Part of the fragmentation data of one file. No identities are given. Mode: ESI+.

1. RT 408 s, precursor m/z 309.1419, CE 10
strong (>30%): 309.142
weak (<5%): 127.039 144.981 164.166 175.950 245.001 252.979 262.961 267.017 268.026 281.033 286.036 290.996 299.044 305.927

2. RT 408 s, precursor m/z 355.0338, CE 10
strong (>30%): 239.000 260.992 279.002 355.034
medium (5-30%): 82.937 178.213 179.070 198.992 223.015 230.959 232.997 242.981 248.969 250.999 251.021 266.995 275.000 290.998 294.989 301.192 308.903 311.082 313.013 313.906 327.039 331.916 345.049 350.346

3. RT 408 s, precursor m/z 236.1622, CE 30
strong (>30%): 121.028
medium (5-30%): 111.044 122.031 150.006 226.037 236.163
weak (<5%): 120.080 168.017 197.010 208.026

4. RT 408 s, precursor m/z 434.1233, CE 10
strong (>30%): 198.059
medium (5-30%): 374.091

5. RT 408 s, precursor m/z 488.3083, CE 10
strong (>30%): 488.308
weak (<5%): 59.005 92.944 135.834 136.075 208.758 307.214 326.772 346.743 349.861 413.466 424.065 428.010 439.743 465.020

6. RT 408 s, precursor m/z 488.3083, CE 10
strong (>30%): 488.308
medium (5-30%): 114.066
weak (<5%): 58.976 69.901 70.972 110.022 115.120 124.861 163.108 164.099 187.017 270.174 293.831 312.111 340.951 375.306 408.678 459.509

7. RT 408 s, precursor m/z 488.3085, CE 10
strong (>30%): 488.308
weak (<5%): 86.971 109.055 117.097 129.034 147.960 164.948 185.217 185.817 190.964 193.075 280.763 290.990 291.813 330.767 344.243 355.034 366.756 404.323 410.109 414.281

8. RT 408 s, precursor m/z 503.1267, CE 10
strong (>30%): 503.127
medium (5-30%): 338.048 443.032
weak (<5%): 64.912 117.962 153.112 167.859 201.129 308.804 339.337 347.029 403.255 453.104 485.118

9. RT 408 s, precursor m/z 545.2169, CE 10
strong (>30%): 172.134
medium (5-30%): 198.059 310.020
weak (<5%): 258.275 333.825 336.305 378.727 393.389 400.715 405.972 450.420

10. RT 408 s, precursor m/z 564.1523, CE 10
strong (>30%): 339.087 564.149
medium (5-30%): 76.109 101.925 146.857 147.861 187.876 208.829 211.152 243.792 280.075 317.666 351.260 357.098 384.421 501.815 516.615 538.265
weak (<5%): 181.092

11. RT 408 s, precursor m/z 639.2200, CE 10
strong (>30%): 639.220
medium (5-30%): 178.227 190.214 213.269 227.018 271.196 328.282 370.156 373.137 428.904 484.964 554.586 608.157 610.185
weak (<5%): 70.992 453.885 506.070

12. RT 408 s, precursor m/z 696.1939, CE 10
strong (>30%): 339.087 696.194
medium (5-30%): 101.925 105.096 181.220 203.836 324.256 357.098 399.056 408.912 409.327 477.684 488.690 501.139 513.677 533.907 534.141
weak (<5%): 89.049 106.014 371.889 415.092 498.375

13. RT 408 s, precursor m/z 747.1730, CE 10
strong (>30%): 198.058
medium (5-30%): 348.072 374.093 470.107
weak (<5%): 57.937 193.841 223.066 355.162 403.935 423.889 433.207 440.347 520.761 527.102 568.972 570.987 591.789 630.320 690.616

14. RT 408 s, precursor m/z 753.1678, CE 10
strong (>30%): 396.061
medium (5-30%): 130.929 196.061 341.294 574.090 574.586 591.114 604.873 753.168
weak (<5%): 56.979 90.024 118.064 141.961 163.956 315.741 363.656 387.201 425.040 431.061 549.480 559.375 702.664

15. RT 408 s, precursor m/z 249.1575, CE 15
strong (>30%): 249.158
weak (<5%): 193.123 205.016 208.027 226.001 226.017 226.038 231.113 244.049

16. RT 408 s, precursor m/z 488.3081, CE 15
strong (>30%): 488.308
medium (5-30%): 178.226 260.196
weak (<5%): 54.078 59.937 147.113 168.870 177.175 186.866 197.040 207.807 209.773 290.991 314.940 402.179 426.675

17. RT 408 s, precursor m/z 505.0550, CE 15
strong (>30%): 417.075 505.055
medium (5-30%): 151.039 430.022 461.067
weak (<5%): 50.977 77.098 77.923 86.087 104.089 122.848 134.055 159.020 168.816 245.247 277.103 298.001 334.885 339.088 373.297 413.304 418.804

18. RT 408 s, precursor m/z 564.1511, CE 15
strong (>30%): 339.087
medium (5-30%): 123.903 232.907 357.099 388.108 452.684 498.341 564.146
weak (<5%): 155.977 305.003 454.861 553.528

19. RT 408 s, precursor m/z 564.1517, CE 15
strong (>30%): 339.087
medium (5-30%): 357.098 564.150
weak (<5%): 61.065 63.061 67.096 128.090 181.854 218.124 219.255 287.689 358.058 436.064 453.939 524.778 539.143 556.131

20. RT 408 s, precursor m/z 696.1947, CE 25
strong (>30%): 295.097 339.087
medium (5-30%): 84.081 313.108 357.098 396.061
weak (<5%): 73.993 86.060 114.066 114.109 118.120 120.985 139.106 154.041 160.030 184.127 195.973 433.776 525.047 673.070

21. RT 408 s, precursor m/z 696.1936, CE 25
strong (>30%): 339.087
medium (5-30%): 295.097 323.109 357.098 396.061
weak (<5%): 52.988 55.043 94.933 175.030 279.120 313.108 341.119 505.350 561.926 584.536 603.365 633.129 667.168

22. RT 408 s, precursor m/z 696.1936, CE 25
strong (>30%): 295.097 339.087
medium (5-30%): 313.108 357.097 396.061
weak (<5%): 80.905 210.044 277.086 333.210 457.917 458.164 489.045 514.263 543.080 599.623 621.579 684.122

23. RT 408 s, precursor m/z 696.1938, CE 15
strong (>30%): 339.087
medium (5-30%): 73.011 81.916 205.086 214.989 295.817 317.242 351.271 351.297 357.098 396.061 449.966 501.142 511.030 522.821 534.141 592.036 696.193

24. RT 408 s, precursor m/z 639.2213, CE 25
strong (>30%): 339.087
medium (5-30%): 295.097 357.098 639.219
weak (<5%): 68.102 220.041 269.990 313.107 414.947 502.903 524.201 565.867 611.166

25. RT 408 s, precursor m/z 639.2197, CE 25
strong (>30%): 339.087
medium (5-30%): 295.097 357.098
weak (<5%): 78.033 313.107 314.668 639.222

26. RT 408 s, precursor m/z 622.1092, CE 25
strong (>30%): 282.029 300.040 324.039 396.061 397.064
medium (5-30%): 151.812 164.827 167.851 172.133 175.840 237.942 246.025 252.110 253.023 264.019 290.016 327.119 339.037 342.049 349.401 352.034 355.380 360.040 363.044 380.029 407.123 415.074 492.209

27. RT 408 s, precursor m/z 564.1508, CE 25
strong (>30%): 295.097 339.087
medium (5-30%): 313.108 357.097
weak (<5%): 84.910 84.968 150.852 156.057 205.158 220.176 241.130 297.867 311.104 324.367 339.063 340.787 371.021 388.113 448.729 463.164 511.434 564.150

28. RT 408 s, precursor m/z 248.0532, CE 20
strong (>30%): 202.086 205.990 220.096 230.139 248.053
medium (5-30%): 68.889 91.054 100.098 119.843 159.990 170.039 198.058 202.096 204.982 206.081 206.976 220.852 224.899 224.985 225.007 230.080 230.117 243.018

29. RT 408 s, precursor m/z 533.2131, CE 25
strong (>30%): 313.191 357.181
medium (5-30%): 146.060 168.138 314.194 358.184 533.213
weak (<5%): 166.122

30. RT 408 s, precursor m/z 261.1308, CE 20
strong (>30%): 260.892

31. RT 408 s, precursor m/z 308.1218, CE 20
strong (>30%): 308.122
weak (<5%): 164.061 179.068 207.065 211.034 233.090 235.060 237.908 241.975 251.100 262.105 263.056 264.991 265.070 290.099

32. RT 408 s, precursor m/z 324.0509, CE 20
strong (>30%): 282.029 300.040 307.099
medium (5-30%): 123.053 152.032 169.059 170.062 195.063 196.067 238.039 256.050 264.018 278.100 279.104 280.121
weak (<5%): 153.036

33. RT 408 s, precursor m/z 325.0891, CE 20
strong (>30%): 149.057
medium (5-30%): 166.061 199.021 279.101 325.089
weak (<5%): 61.075 74.006 75.026 77.009 85.029 93.037 110.071 144.981 162.991 167.081 178.217 179.107 201.094 209.173 220.112 226.948 240.946 243.748 245.048 255.896 277.099 281.117 306.990

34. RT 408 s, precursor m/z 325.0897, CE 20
strong (>30%): 149.057 325.089
medium (5-30%): 199.022
weak (<5%): 93.037 101.134 106.856 144.981 157.904 166.061 171.127 222.899 237.034 260.975 273.029 279.101 281.117 306.824 307.041

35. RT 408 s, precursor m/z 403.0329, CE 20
strong (>30%): 199.022 323.074
medium (5-30%): 147.042 181.011 209.081 226.999 227.092 227.126
weak (<5%): 67.962 150.861 176.158 181.931 199.767 205.771 248.901 262.875 288.125 297.027

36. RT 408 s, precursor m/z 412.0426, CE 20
strong (>30%): 254.016 272.027 296.027 324.022 352.017
medium (5-30%): 173.137 236.093 271.990 290.981 308.027 314.037 324.044 332.027 336.022 342.033 348.023 350.037 352.981 370.028 370.992 376.017 394.028 412.047
weak (<5%): 254.981 268.959 290.038 295.042 366.033

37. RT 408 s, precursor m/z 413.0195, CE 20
strong (>30%): 297.006
medium (5-30%): 178.225 194.978 213.124 237.075 246.292 254.996 257.968 304.352 309.006 325.001 337.002 339.017 352.996 355.013 367.012 384.106 395.006 413.018
weak (<5%): 173.041 246.749 347.138 395.145

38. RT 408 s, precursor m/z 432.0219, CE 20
strong (>30%): 255.990 274.000 298.002 316.012 371.989
medium (5-30%): 70.964 108.027 181.859 181.974 195.823 249.968 267.979 269.958 270.006 274.060 279.978 291.980 309.989 325.984 329.031 335.969 349.097 353.980 386.087 408.990 414.083 427.007
weak (<5%): 138.916

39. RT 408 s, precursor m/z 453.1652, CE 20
strong (>30%): 277.096 453.164
medium (5-30%): 128.071 244.093 254.017 272.026 277.068 296.026 324.021 350.037 352.017 370.028 376.016
weak (<5%): 91.122 129.066 178.214 206.081 256.093 261.130 277.022 332.027 342.031 394.028 409.170 412.038 417.143 430.049 440.798

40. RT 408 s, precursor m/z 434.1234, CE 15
strong (>30%): 198.059
weak (<5%): 374.091

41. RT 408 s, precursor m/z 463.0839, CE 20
strong (>30%): 107.049
medium (5-30%): 122.027 287.052 463.085
weak (<5%): 151.075 181.010 243.133 287.089 301.002 314.098 375.019

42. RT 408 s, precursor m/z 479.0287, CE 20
strong (>30%): 221.024 239.034 302.996 321.007 358.010 418.996 437.006
medium (5-30%): 223.039 241.050 275.023 277.039 293.033 295.049 337.023 375.006 376.022 400.986
weak (<5%): 278.985 303.084 319.013 321.029 339.017 339.039 356.995

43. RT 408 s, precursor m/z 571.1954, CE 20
strong (>30%): 297.092
medium (5-30%): 571.195

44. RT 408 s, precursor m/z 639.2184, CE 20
strong (>30%): 339.086 639.218
medium (5-30%): 295.096 357.097
weak (<5%): 104.852 146.008 348.853 417.816 499.886 594.043 630.606

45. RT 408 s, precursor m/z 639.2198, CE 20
strong (>30%): 339.087 639.220
medium (5-30%): 295.096 357.097
weak (<5%): 164.828 220.932 263.995 294.168 335.883 361.070 399.329 445.059 486.807 486.846 502.744 507.481 552.055 574.128

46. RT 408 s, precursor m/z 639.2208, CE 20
strong (>30%): 339.087 639.222
medium (5-30%): 357.098 369.983
weak (<5%): 68.086 107.918 196.005 198.059 199.891 242.165 295.096 358.056 382.722 424.723 498.033 532.957 599.683

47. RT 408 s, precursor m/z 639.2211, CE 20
strong (>30%): 339.087
medium (5-30%): 94.024 117.964 123.950 130.016 165.017 208.980 254.103 256.163 304.327 357.098 377.748 388.727 490.017 603.039 610.130 622.019 629.728 639.219
weak (<5%): 54.988 129.915 143.823 156.007 257.746 266.119

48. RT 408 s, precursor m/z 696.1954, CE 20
strong (>30%): 339.087
medium (5-30%): 295.097 323.109 341.121 357.098 396.060
weak (<5%): 76.089 177.852 198.059 320.333 338.990 349.058 417.023 508.667 534.141 548.836 668.563

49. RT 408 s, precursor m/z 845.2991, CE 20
strong (>30%): 297.092 571.196
weak (<5%): 178.228

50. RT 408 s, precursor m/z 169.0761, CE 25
strong (>30%): 169.076
medium (5-30%): 139.003
weak (<5%): 84.959 86.955 95.012 140.006 146.982

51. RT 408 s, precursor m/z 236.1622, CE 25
strong (>30%): 121.028
medium (5-30%): 111.043 120.080 122.031 150.006 226.037 236.162
weak (<5%): 168.016 208.026 218.152

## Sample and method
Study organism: Homo sapiens
Project: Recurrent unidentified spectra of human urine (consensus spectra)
